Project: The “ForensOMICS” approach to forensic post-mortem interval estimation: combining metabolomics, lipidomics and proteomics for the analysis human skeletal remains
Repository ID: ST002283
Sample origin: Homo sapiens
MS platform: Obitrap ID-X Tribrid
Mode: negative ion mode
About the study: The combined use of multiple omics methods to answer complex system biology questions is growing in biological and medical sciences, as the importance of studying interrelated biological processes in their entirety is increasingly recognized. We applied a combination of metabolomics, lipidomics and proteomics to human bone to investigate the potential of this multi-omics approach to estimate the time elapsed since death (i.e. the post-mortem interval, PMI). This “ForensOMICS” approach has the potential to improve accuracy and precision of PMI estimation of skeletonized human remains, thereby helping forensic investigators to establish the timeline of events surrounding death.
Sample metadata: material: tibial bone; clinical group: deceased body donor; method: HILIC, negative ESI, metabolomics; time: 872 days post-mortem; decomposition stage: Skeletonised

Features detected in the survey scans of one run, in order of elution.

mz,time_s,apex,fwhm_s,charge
937.695,139,1.3e5,9,-
509.334,139,1.2e5,6,1
626.368,139,1.1e5,4,1
809.639,139,9.6e4,5,1
769.599,139,9.0e4,10,-
1038.793,139,8.8e4,5,-
505.351,139,7.5e4,6,-
501.378,139,7.5e4,3,-
660.398,139,6.7e4,7,-
494.384,139,6.5e4,10,-
516.404,139,6.3e4,12,-
687.447,139,5.7e4,12,-
475.341,139,4.8e4,8,-
455.315,139,4.4e4,4,-
406.291,139,4.4e4,4,-
429.157,139,4.4e4,3,-
395.218,139,3.2e5,5,-
655.470,139,2.5e5,4,1
400.297,139,2.2e5,8,1
773.592,139,2.1e5,5,1
437.362,139,2.0e5,22,-
427.156,139,1.8e5,5,-
661.506,139,1.8e5,7,-
463.206,139,1.4e5,6,-
731.545,139,1.3e5,6,-
722.570,139,1.2e5,6,-
708.554,139,9.2e4,4,-
823.655,139,7.2e4,5,-
392.246,139,7.0e4,3,-
622.375,139,5.8e4,3,-
761.638,139,5.5e4,4,-
422.362,139,5.0e4,4,-
688.389,139,4.7e4,12,-
510.385,140,2.0e5,21,-
363.208,140,1.5e5,5,-
566.368,140,6.1e4,6,-
496.363,140,5.1e4,12,-
510.118,140,5.0e4,4,-
642.449,140,4.6e4,2,-
352.292,140,1.2e5,10,-
524.430,141,1.4e5,10,-
455.372,141,7.6e4,5,-
396.222,141,7.2e4,6,-
388.341,141,6.2e4,3,-
416.315,141,5.7e4,7,-
443.311,141,2.8e5,7,-
457.327,141,2.5e5,7,-
555.443,141,2.4e5,6,-
440.337,141,2.3e5,9,-
415.324,141,1.6e5,6,-
431.312,141,1.6e5,12,-
448.303,141,1.5e5,10,-
565.366,141,1.0e5,9,-
408.310,141,1.0e5,17,-
723.574,141,9.2e4,5,-
398.281,141,6.9e4,4,-
527.393,141,6.6e4,5,-
452.292,141,6.5e4,6,-
639.511,141,6.1e4,6,-
371.064,141,6.1e4,7,-
448.272,141,4.6e4,6,-
647.463,142,2.9e5,6,-
657.425,142,2.2e5,14,1
682.524,142,2.2e5,12,1
521.431,142,1.5e5,8,-
775.655,142,1.4e5,5,1
511.308,142,1.3e5,6,-
550.446,142,1.2e5,8,-
425.301,142,1.1e5,6,-
479.311,142,1.1e5,7,-
494.420,142,1.0e5,6,-
654.457,142,1.0e5,8,-
586.248,142,1.0e5,3,-
391.251,142,8.5e4,9,-
429.334,142,8.4e4,2,-
713.592,142,8.3e4,9,-
549.374,142,8.2e4,6,-
732.547,142,8.1e4,7,-
435.251,142,5.9e4,4,-
361.212,142,5.8e4,6,-
545.360,142,5.7e4,4,-
611.132,142,4.4e4,3,-
529.279,142,4.2e4,4,-
430.307,142,2.8e5,9,-
388.297,142,2.3e5,6,1
447.329,142,1.2e5,7,-
418.261,142,1.2e5,6,-
653.404,142,1.1e5,6,1
436.297,142,1.0e5,6,-
566.476,142,9.5e4,12,-
771.468,142,6.1e4,4,-
368.081,143,3.2e5,39,-
674.482,143,2.8e5,5,-
667.533,143,2.6e5,11,-
789.670,143,2.4e5,4,1
574.393,143,1.4e5,6,-
627.437,143,1.2e5,6,1
747.461,143,1.1e5,10,-
530.306,143,9.8e4,6,-
604.428,143,8.3e4,13,-
